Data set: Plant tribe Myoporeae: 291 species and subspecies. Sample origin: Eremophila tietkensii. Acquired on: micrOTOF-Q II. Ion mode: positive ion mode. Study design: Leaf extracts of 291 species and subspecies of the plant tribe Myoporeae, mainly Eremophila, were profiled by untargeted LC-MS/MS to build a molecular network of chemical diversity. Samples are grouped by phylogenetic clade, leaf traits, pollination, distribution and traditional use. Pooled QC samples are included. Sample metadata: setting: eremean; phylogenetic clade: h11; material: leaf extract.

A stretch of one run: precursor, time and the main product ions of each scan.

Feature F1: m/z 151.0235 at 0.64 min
66.0178 (35), 68.0168 (8), 68.9813 (100), 69.9834 (15), 70.9788 (17), 82.0131 (21), 86.9930 (18), 87.9989 (8), 91.0501 (7), 96.9910 (17), 97.9889 (6), 110.0087 (60), 111.0096 (10), 128.0200 (25)

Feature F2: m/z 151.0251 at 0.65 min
66.0193 (19), 67.0186 (5), 68.9815 (100), 69.9836 (10), 70.9789 (8), 82.0138 (19), 86.9927 (24), 87.9906 (5), 96.9901 (11), 110.0077 (41), 111.0097 (8), 112.0053 (5), 128.0190 (22)

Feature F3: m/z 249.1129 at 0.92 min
72.0431 (19), 79.0515 (8), 132.0835 (7), 134.0972 (100), 135.0980 (14), 160.1111 (33), 161.1108 (5), 187.1237 (9), 203.1165 (9), 204.1093 (8), 205.1337 (25), 206.1380 (6), 231.1116 (14), 232.0968 (25)

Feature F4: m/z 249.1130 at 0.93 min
72.0433 (23), 119.0815 (7), 134.0964 (100), 135.0999 (12), 145.0937 (5), 160.1112 (37), 187.1233 (5), 203.1140 (12), 205.1304 (25), 207.1584 (4), 231.1149 (12), 232.0997 (22), 233.0972 (10), 233.1305 (6)

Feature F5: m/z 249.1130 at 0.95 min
72.0431 (18), 116.0265 (5), 119.0838 (6), 134.0961 (100), 135.1016 (10), 160.1099 (32), 187.1204 (5), 188.1089 (6), 203.1191 (13), 205.1328 (30), 206.1328 (9), 207.1428 (6), 231.1097 (11), 232.0987 (27)

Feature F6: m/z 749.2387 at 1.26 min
149.0573 (9), 167.0692 (9), 177.0553 (15), 195.0648 (100), 196.0672 (15), 213.0741 (72), 214.0813 (13), 325.1187 (4)

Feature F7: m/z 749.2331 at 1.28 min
149.0583 (8), 167.0703 (8), 177.0563 (10), 195.0660 (100), 196.0725 (6), 213.0765 (81), 214.0759 (12), 357.1138 (5)

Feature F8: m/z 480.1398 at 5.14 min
124.0383 (100), 125.0426 (7), 137.0665 (4), 145.0490 (4), 149.0625 (5), 150.0910 (5), 159.0459 (7), 177.0542 (29), 300.0819 (24), 301.0941 (6), 318.0976 (47), 319.1016 (10), 319.1516 (6), 480.1464 (9)

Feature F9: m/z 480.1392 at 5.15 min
97.0281 (5), 124.0390 (100), 125.0435 (9), 127.0504 (4), 149.0608 (11), 177.0550 (21), 300.0820 (15), 301.0812 (4), 318.0964 (37), 319.1038 (10)

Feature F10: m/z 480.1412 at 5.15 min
124.0386 (100), 125.0414 (6), 149.0583 (7), 159.0468 (6), 177.0544 (22), 178.0573 (5), 300.0894 (21), 301.0855 (7), 318.0954 (49), 319.1110 (7)

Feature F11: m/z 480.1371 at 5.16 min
69.0367 (4), 97.0292 (5), 124.0395 (100), 125.0413 (11), 149.0606 (10), 177.0520 (12), 300.0878 (23), 301.0905 (5), 318.0967 (37), 319.0987 (9)

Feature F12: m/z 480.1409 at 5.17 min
124.0385 (100), 125.0431 (9), 127.0410 (4), 145.0498 (5), 149.0565 (7), 177.0552 (26), 300.0852 (30), 318.0962 (37), 318.1741 (5), 319.1051 (15)

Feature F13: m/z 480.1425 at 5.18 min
124.0407 (100), 145.0430 (4), 149.0563 (6), 177.0557 (20), 300.0859 (15), 318.0974 (31), 319.1012 (9)

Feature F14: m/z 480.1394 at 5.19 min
85.0279 (6), 124.0393 (100), 125.0422 (12), 149.0561 (10), 177.0563 (19), 300.0872 (12), 318.0959 (56), 319.0959 (9)

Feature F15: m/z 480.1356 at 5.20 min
124.0400 (100), 125.0432 (10), 145.0537 (4), 177.0526 (22), 300.0908 (21), 318.0995 (34), 319.1001 (7)

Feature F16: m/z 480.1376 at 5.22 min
124.0392 (100), 125.0408 (8), 149.0602 (7), 177.0529 (18), 178.0568 (4), 300.0847 (24), 301.0913 (4), 318.0980 (33), 319.0993 (10)

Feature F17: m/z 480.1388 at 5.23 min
124.0402 (100), 125.0421 (7), 149.0565 (7), 177.0566 (22), 300.0845 (17), 301.0851 (4), 318.0992 (34), 319.1068 (7)

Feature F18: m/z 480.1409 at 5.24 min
85.0273 (5), 124.0391 (100), 149.0575 (6), 159.0463 (4), 177.0525 (24), 300.0840 (16), 318.0969 (39)

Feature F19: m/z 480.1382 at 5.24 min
124.0397 (100), 125.0445 (7), 149.0574 (7), 159.0444 (6), 177.0551 (21), 300.0870 (17), 301.0948 (4), 318.0982 (37), 319.1012 (7)

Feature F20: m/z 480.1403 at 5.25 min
85.0280 (5), 124.0394 (100), 125.0415 (8), 149.0601 (6), 177.0549 (24), 300.0845 (19), 301.0883 (5), 318.0973 (36), 319.0981 (6)

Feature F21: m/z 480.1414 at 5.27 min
124.0394 (100), 125.0434 (9), 149.0611 (5), 177.0553 (20), 300.0876 (19), 318.0970 (50), 319.0991 (7)

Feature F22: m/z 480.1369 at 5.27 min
124.0391 (100), 125.0429 (5), 149.0604 (5), 177.0537 (21), 300.0841 (15), 318.0955 (31), 319.0998 (6)

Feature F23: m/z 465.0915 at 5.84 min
69.0385 (5), 83.0478 (7), 85.0296 (14), 127.0348 (10), 133.0513 (7), 145.0430 (9), 167.0648 (6), 171.1363 (5), 303.0483 (100), 304.0545 (18), 304.1167 (5)

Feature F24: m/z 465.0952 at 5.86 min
69.0307 (5), 85.0280 (15), 127.0381 (7), 137.1275 (9), 145.0510 (6), 153.1251 (5), 177.0532 (6), 303.0499 (100), 304.0550 (13), 304.0959 (13), 369.1063 (4)

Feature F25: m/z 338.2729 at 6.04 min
81.0321 (5), 167.0327 (4), 177.0593 (11), 180.1744 (100), 181.1758 (19)

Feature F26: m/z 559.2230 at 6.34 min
121.1002 (18), 139.1136 (14), 149.0609 (31), 149.0919 (22), 155.1063 (16), 167.1051 (45), 168.1005 (11), 177.0538 (100), 178.0702 (15), 185.1204 (14), 195.0663 (62), 343.1561 (34), 361.1576 (27), 379.1772 (14)

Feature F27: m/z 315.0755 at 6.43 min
121.0287 (100), 122.0345 (5), 131.0493 (13), 139.0373 (7), 140.0553 (7), 159.0448 (14), 177.0549 (32), 178.0596 (7)

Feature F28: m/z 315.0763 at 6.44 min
95.0631 (5), 97.0711 (4), 103.0626 (7), 121.0281 (100), 122.0348 (9), 131.0512 (12), 139.0382 (12), 149.0522 (8), 150.0508 (5), 159.0443 (14), 177.0535 (49), 178.0555 (7)

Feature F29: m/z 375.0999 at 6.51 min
109.0993 (5), 121.0646 (14), 135.1162 (6), 149.0592 (34), 159.0413 (6), 163.0393 (100), 164.0413 (8), 177.0527 (39), 178.0578 (8), 181.0508 (9), 193.1540 (6), 195.0658 (9), 211.1639 (12), 215.1104 (6)

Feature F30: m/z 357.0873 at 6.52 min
103.0513 (9), 123.0483 (8), 145.0254 (13), 159.0435 (14), 163.0393 (100), 164.0527 (7), 175.0400 (26), 176.0425 (9), 177.0537 (36), 178.0589 (12), 181.0540 (7), 225.0891 (8), 235.0656 (8), 293.0921 (10)

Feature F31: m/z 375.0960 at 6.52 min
93.0717 (6), 103.0529 (8), 105.0683 (6), 121.0628 (16), 135.1167 (7), 145.0297 (6), 149.0599 (34), 159.0422 (10), 163.0382 (100), 164.0470 (7), 175.0436 (6), 177.0550 (43), 181.0531 (14), 193.1588 (6)

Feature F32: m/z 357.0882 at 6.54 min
117.0322 (8), 123.0437 (7), 135.0415 (8), 145.0267 (6), 159.0426 (16), 163.0392 (100), 164.0661 (9), 175.0388 (36), 177.0535 (55), 178.0548 (9), 235.0571 (11), 265.0897 (12), 293.0803 (11), 311.0943 (8)

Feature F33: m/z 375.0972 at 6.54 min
121.0676 (12), 145.0279 (6), 149.0598 (29), 159.0432 (5), 163.0386 (100), 164.0413 (12), 177.0550 (49), 178.0590 (5), 181.0466 (10), 193.1592 (5), 265.0825 (4)

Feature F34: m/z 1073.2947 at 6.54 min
163.0387 (43), 164.0469 (4), 177.0550 (12), 181.0486 (12), 195.0682 (20), 339.0996 (5), 357.0959 (94), 358.1027 (17), 375.1088 (100), 376.1094 (24), 377.1153 (5), 537.1671 (6)

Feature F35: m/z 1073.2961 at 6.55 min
163.0384 (45), 177.0546 (13), 181.0464 (11), 195.0615 (19), 325.0953 (5), 357.0961 (81), 358.1028 (15), 375.1075 (100), 376.1078 (24), 377.1045 (6)

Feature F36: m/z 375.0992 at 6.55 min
121.0664 (9), 145.0280 (6), 149.0592 (36), 150.0646 (5), 159.0442 (7), 163.0389 (100), 164.0435 (7), 175.0363 (6), 177.0543 (44), 178.0507 (5), 181.0532 (12), 195.0663 (7), 311.0916 (5)

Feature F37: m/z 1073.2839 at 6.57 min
163.0388 (47), 177.0547 (15), 181.0461 (9), 195.0659 (17), 357.0948 (80), 358.1024 (17), 375.1096 (100), 376.1159 (24), 377.1201 (6), 537.1567 (10)

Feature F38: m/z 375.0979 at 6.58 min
121.0648 (13), 149.0611 (20), 159.0459 (5), 163.0393 (100), 164.0414 (9), 177.0544 (36), 181.0487 (17), 293.0875 (5), 311.0993 (4)

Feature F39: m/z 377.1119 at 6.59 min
105.0718 (4), 121.0645 (18), 133.0621 (4), 149.0587 (25), 150.0602 (7), 163.0398 (100), 164.0421 (22), 175.0450 (6), 177.0544 (32), 178.0601 (7), 179.0694 (5), 181.0506 (16), 195.0645 (7), 197.0683 (5)

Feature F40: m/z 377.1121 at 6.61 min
121.0642 (20), 133.0607 (6), 149.0624 (22), 150.0652 (6), 151.0712 (6), 161.0572 (7), 163.0382 (100), 164.0413 (9), 175.0388 (9), 177.0553 (27), 178.0606 (6), 179.0759 (6), 181.0501 (12), 195.0699 (5)

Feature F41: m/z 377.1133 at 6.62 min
121.0638 (5), 133.0656 (5), 135.0398 (5), 145.0279 (4), 149.0591 (29), 150.0628 (5), 159.0569 (8), 163.0384 (100), 164.0449 (12), 177.0554 (23), 178.0625 (8), 179.0674 (14), 180.0784 (4), 181.0522 (12)

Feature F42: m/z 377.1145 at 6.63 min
121.0620 (14), 133.0635 (13), 135.0781 (10), 145.0300 (8), 149.0615 (41), 151.0775 (11), 161.0558 (9), 163.0392 (100), 164.0406 (21), 175.0339 (11), 177.0533 (43), 178.0558 (8), 179.0727 (20), 181.0520 (18)

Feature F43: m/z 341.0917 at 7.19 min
107.0472 (14), 119.0485 (12), 137.0609 (21), 147.0428 (100), 148.0468 (9), 159.0441 (10), 161.0567 (7), 165.0537 (12), 175.0396 (31), 177.0546 (45), 178.0594 (8), 209.0944 (8), 217.0510 (7), 251.1074 (13)

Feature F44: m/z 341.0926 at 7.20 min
107.0506 (15), 119.0494 (9), 121.0656 (6), 131.0484 (6), 137.0594 (17), 147.0446 (100), 148.0484 (9), 159.0428 (10), 175.0387 (30), 177.0549 (41), 217.0448 (6), 249.0962 (6), 251.1068 (7), 295.0942 (7)

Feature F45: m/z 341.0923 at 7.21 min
103.0557 (5), 107.0477 (10), 119.0495 (7), 131.0472 (6), 137.0575 (9), 147.0438 (100), 148.0495 (10), 159.0449 (10), 165.0546 (5), 175.0407 (20), 177.0550 (35), 178.0538 (6), 209.0930 (5), 235.0599 (6)

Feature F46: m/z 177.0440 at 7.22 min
77.0379 (100), 79.0538 (32), 81.0325 (9), 89.0385 (11), 91.0534 (84), 93.0705 (32), 103.0539 (95), 105.0689 (42), 106.0415 (9), 121.0648 (40), 131.0479 (43), 132.0562 (10), 159.0425 (27), 162.0252 (19)

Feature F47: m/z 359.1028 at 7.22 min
93.0691 (4), 107.0474 (6), 119.0476 (6), 121.0645 (15), 147.0444 (100), 148.0464 (9), 149.0593 (36), 159.0453 (5), 165.0543 (19), 177.0548 (44), 178.0568 (4), 195.0687 (5)

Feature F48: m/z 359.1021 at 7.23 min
107.0490 (5), 119.0483 (6), 121.0651 (15), 147.0442 (100), 148.0475 (10), 149.0594 (32), 159.0439 (8), 165.0557 (16), 177.0543 (42), 195.0665 (5)

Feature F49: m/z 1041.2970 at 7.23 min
147.0441 (41), 165.0542 (18), 177.0542 (19), 178.0554 (4), 195.0632 (20), 341.1019 (100), 342.1042 (19), 359.1118 (85), 360.1153 (22), 521.1651 (5)

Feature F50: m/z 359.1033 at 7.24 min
119.0497 (5), 121.0647 (15), 147.0433 (100), 148.0483 (9), 149.0592 (30), 159.0428 (6), 165.0558 (16), 177.0547 (45), 178.0566 (5)

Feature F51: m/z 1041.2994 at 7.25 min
147.0440 (43), 148.0465 (7), 165.0556 (12), 177.0541 (19), 195.0657 (21), 341.1024 (100), 342.1055 (25), 359.1122 (100), 360.1171 (19), 361.1259 (4), 521.1559 (5)

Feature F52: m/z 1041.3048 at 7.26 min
147.0443 (50), 165.0547 (17), 177.0545 (18), 195.0651 (17), 341.1030 (100), 342.1059 (18), 359.1131 (88), 360.1136 (19), 521.1588 (4)

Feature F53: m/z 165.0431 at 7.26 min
65.0387 (10), 77.0377 (8), 91.0543 (100), 92.0573 (4), 95.0497 (4), 119.0491 (66), 120.0538 (7), 121.0639 (7), 147.0419 (16), 148.0392 (4)

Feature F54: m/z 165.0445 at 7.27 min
65.0375 (18), 77.0378 (9), 91.0549 (100), 92.0595 (4), 119.0496 (73), 120.0539 (7), 147.0425 (23), 148.0454 (11)

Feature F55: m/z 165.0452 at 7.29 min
65.0373 (6), 91.0546 (100), 95.0515 (8), 119.0492 (67), 120.0523 (12), 120.0812 (4), 121.0633 (9), 147.0410 (18)

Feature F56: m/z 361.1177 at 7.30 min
91.0532 (5), 103.0525 (5), 119.0461 (6), 121.0662 (16), 147.0436 (100), 148.0453 (22), 149.0581 (31), 150.0652 (7), 159.0443 (4), 165.0563 (21), 177.0536 (40), 178.0560 (7), 179.0722 (6), 277.0869 (5)

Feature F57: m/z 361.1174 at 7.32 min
81.0692 (9), 107.0464 (6), 121.0646 (13), 131.0812 (6), 147.0439 (100), 148.0452 (22), 149.0597 (44), 150.0637 (6), 159.0509 (8), 165.0540 (16), 166.0611 (9), 177.0535 (55), 178.0580 (7), 195.0580 (6)

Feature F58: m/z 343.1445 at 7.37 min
79.0562 (9), 93.0712 (47), 105.0676 (10), 121.0996 (28), 131.0472 (23), 147.0425 (19), 149.0968 (67), 150.1012 (9), 159.0419 (31), 159.0755 (9), 167.1015 (10), 175.0406 (12), 177.0539 (100), 178.0613 (13)

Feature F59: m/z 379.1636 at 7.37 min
81.0716 (7), 121.0661 (31), 149.0595 (100), 150.0619 (13), 159.0414 (4), 167.0683 (11), 177.0546 (70), 178.0610 (7), 195.0629 (16)

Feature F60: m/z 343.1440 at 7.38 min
79.0544 (18), 93.0695 (50), 103.0553 (7), 105.0700 (9), 121.1010 (27), 131.0486 (15), 131.0850 (10), 149.0960 (98), 150.0979 (13), 159.0437 (27), 167.1092 (8), 175.0363 (9), 177.0548 (100), 178.0576 (16)
